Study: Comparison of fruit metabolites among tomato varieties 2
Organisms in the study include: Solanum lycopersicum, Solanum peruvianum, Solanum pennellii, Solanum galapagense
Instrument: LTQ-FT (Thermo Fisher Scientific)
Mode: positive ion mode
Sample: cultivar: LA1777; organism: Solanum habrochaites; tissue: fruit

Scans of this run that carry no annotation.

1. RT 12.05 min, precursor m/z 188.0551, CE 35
```
170.014=100
```

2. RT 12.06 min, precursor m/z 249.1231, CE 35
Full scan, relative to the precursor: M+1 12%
```
178.075=100,
232.114=85
```

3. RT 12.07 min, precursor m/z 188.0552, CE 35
```
170.020=100
```

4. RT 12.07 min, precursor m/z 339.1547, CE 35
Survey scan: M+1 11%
```
160.139=100,
177.155=68,
322.113=54
```

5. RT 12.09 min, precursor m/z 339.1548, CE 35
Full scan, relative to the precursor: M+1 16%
```
160.136=100,
177.090=70,
322.113=60
```

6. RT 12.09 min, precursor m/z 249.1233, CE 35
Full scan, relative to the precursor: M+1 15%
```
178.120=100,
232.126=86,
173.000=8
```

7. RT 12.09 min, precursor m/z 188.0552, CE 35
```
170.015=100
```

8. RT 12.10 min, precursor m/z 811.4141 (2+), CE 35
```
736.923=100,
680.459=40,
788.408=18,
1165.558=14,
666.573=12,
723.066=11,
793.634=9,
1066.445=6,
1164.533=6,
679.825=6,
1222.515=6,
1166.647=6,
737.939=4,
727.848=4
```

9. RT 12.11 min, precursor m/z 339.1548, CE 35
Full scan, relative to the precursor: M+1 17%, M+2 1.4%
```
160.095=100,
177.118=63,
322.246=53
```

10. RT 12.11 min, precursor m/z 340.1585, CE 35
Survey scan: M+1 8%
```
161.138=100,
323.159=86,
178.089=72,
160.148=65,
177.077=42,
322.247=9
```

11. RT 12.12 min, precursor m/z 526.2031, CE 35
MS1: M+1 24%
```
339.169=100,
322.216=4
```

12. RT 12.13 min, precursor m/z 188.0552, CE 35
```
170.016=100
```

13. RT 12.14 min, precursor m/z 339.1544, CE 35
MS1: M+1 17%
```
160.126=100,
177.147=63,
322.133=59,
321.216=4
```

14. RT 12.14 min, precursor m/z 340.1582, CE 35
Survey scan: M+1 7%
```
161.157=100,
323.197=89,
178.121=75,
160.153=69,
177.096=44,
322.098=5
```

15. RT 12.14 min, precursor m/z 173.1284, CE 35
```
155.168=100,
128.999=75,
131.017=74,
119.096=59,
145.079=54,
142.941=43,
157.117=39,
101.090=33,
162.813=33,
56.912=19,
116.104=18,
128.068=16,
146.148=13,
156.042=10,
147.021=7
```

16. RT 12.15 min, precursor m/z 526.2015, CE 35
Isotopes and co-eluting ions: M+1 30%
```
339.154=100,
508.177=7,
322.027=4
```

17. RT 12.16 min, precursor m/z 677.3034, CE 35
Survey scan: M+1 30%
```
339.244=100,
322.210=9
```

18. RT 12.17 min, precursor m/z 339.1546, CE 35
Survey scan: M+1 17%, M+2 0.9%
```
160.118=100,
177.106=69,
322.075=53
```

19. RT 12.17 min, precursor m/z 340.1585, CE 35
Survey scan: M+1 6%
```
161.147=100,
323.066=85,
160.141=65,
178.118=64,
177.068=41
```

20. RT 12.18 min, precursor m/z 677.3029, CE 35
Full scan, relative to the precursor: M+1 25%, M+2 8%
```
339.248=100,
322.118=13
```

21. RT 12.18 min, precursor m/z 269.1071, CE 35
```
137.098=100,
136.088=85
```

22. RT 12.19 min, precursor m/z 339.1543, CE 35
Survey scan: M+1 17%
```
160.089=100,
177.155=68,
322.190=49
```

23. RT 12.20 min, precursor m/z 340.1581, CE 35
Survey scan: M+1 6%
```
161.127=100,
323.146=88,
178.144=70,
160.148=66,
177.071=40,
322.083=7
```

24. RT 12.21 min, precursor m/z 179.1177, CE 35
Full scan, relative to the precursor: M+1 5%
```
161.174=100,
147.144=59,
151.118=48,
133.127=43,
137.122=42,
138.127=24,
135.172=13,
121.144=12,
119.108=11,
167.812=9,
143.095=7,
158.009=7,
105.034=6,
122.160=6,
95.073=6,
107.030=4
```

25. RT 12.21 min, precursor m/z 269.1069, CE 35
```
137.129=100,
136.089=89
```

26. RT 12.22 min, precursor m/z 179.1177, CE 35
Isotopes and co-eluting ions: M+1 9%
```
161.115=100,
151.047=27,
133.101=25,
147.027=19,
138.181=16,
158.044=14,
137.161=13,
169.788=11,
86.066=10,
162.134=9,
90.945=6,
105.063=5,
121.027=5,
171.069=5,
95.122=5,
135.145=5
```

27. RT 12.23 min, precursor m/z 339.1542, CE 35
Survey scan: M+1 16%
```
160.091=100,
177.077=69,
322.104=54
```

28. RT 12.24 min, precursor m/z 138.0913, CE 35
```
121.048=100
```

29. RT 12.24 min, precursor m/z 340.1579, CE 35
```
161.145=100,
323.136=93,
160.154=78,
178.162=74,
177.085=41,
322.304=10
```

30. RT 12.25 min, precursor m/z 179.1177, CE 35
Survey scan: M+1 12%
```
161.135=100,
151.124=54,
158.035=39,
137.163=34,
137.945=25,
147.118=23,
162.139=16,
166.859=16,
170.152=12,
135.043=11,
121.147=9,
155.813=7,
73.079=7,
86.039=6,
135.857=6
```

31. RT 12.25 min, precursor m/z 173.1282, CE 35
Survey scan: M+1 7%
```
155.012=100,
132.025=90,
127.109=58,
164.027=34,
156.022=28,
143.038=28,
149.910=17,
116.128=11,
129.011=10,
137.109=8,
143.857=8,
109.082=7,
117.139=7,
165.028=6,
113.153=5
```

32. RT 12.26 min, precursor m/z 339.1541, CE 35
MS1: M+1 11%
```
160.101=100,
177.060=65,
322.225=52,
321.325=5
```

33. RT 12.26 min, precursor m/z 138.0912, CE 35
```
121.086=100
```

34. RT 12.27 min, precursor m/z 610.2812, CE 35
```
398.248=100,
449.307=98,
397.223=51,
448.245=51,
578.329=30,
437.185=14,
195.100=13,
366.244=12,
369.309=9,
436.247=9,
365.123=7,
368.291=7,
593.278=6,
196.181=6,
236.174=5,
592.305=5,
577.403=5
```

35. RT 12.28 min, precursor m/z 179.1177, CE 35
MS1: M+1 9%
```
161.129=100,
133.112=74,
150.995=42,
137.166=38,
147.036=28,
86.060=18,
138.020=17,
169.966=16,
162.108=14,
123.037=11,
166.928=11,
149.008=10,
150.158=9,
91.088=8,
135.145=7,
109.087=6,
164.158=5,
114.944=5,
172.943=5,
121.079=5,
122.115=4
```

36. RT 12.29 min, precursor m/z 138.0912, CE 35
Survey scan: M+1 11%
```
121.094=100
```

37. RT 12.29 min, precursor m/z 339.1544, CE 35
```
160.099=100,
177.063=72,
322.242=59,
321.165=4
```

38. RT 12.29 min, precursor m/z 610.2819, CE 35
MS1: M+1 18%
```
398.214=100,
449.325=87,
448.244=45,
397.208=40,
578.248=34,
195.119=14,
366.210=12,
437.237=11,
369.323=11,
236.156=8,
365.225=7,
436.226=7,
368.255=6,
196.197=5,
592.285=4
```

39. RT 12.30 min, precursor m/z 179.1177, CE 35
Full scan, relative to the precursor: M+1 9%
```
161.200=100,
133.153=58,
158.020=42,
151.089=27,
146.984=19,
138.102=18,
169.810=12,
162.039=11,
136.119=10,
109.144=10,
134.986=8,
166.956=8,
119.077=8,
125.054=7,
164.164=7,
143.097=6,
171.197=6,
164.969=5
```

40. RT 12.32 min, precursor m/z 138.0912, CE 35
```
121.068=100
```

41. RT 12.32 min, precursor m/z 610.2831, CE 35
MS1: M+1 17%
```
398.244=100,
449.252=98,
448.228=45,
397.265=45,
578.217=37,
195.154=15,
369.309=11,
437.184=11,
366.296=10,
365.247=8,
368.221=7,
236.111=6,
593.183=6,
196.139=6,
436.118=5
```

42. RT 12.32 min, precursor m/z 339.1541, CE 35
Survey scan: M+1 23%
```
160.074=100,
177.124=61,
322.161=55
```

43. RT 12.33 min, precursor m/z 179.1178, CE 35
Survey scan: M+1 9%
```
161.126=100,
151.030=52,
157.945=47,
133.047=41,
147.097=30,
137.173=26,
169.910=23,
138.076=22,
156.134=12,
116.113=11,
123.147=11,
135.058=9,
119.088=9,
162.157=7,
129.119=6,
171.088=6,
73.007=6,
117.058=5,
122.084=4
```

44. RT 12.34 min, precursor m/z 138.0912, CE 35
```
121.112=100
```

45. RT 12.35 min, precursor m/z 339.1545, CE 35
```
160.082=100,
177.133=62,
322.115=51,
321.198=5
```

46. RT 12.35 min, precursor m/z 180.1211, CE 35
```
112.102=100,
162.066=72,
163.044=60,
144.914=20,
121.139=18,
158.979=17,
152.160=17,
138.127=15,
148.030=12,
120.164=9,
90.077=9,
139.021=7,
164.942=4,
136.177=4
```

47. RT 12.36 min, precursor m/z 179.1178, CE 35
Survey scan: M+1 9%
```
161.128=100,
133.059=66,
151.126=60,
158.066=38,
147.150=37,
137.992=35,
137.118=30,
86.047=25,
162.083=18,
119.151=15,
170.039=12,
132.076=9,
164.099=8,
150.125=8,
121.147=7,
129.048=6,
149.170=5,
103.064=5
```

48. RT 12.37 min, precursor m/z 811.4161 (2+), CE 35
```
736.775=100,
680.184=51,
737.512=35,
680.922=23,
788.590=23,
1165.521=23,
722.882=15,
666.281=14,
793.632=12,
1222.554=10,
1164.462=9,
1166.634=9,
1066.521=7,
1221.401=5,
801.896=5,
728.010=5,
1065.487=5,
667.090=5,
995.485=5
```

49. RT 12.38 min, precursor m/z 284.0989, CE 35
```
152.083=100
```

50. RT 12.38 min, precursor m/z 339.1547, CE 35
```
160.118=100,
177.095=65,
322.136=45,
321.275=8
```

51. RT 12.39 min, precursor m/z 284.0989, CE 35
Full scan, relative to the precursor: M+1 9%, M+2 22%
```
152.057=100
```
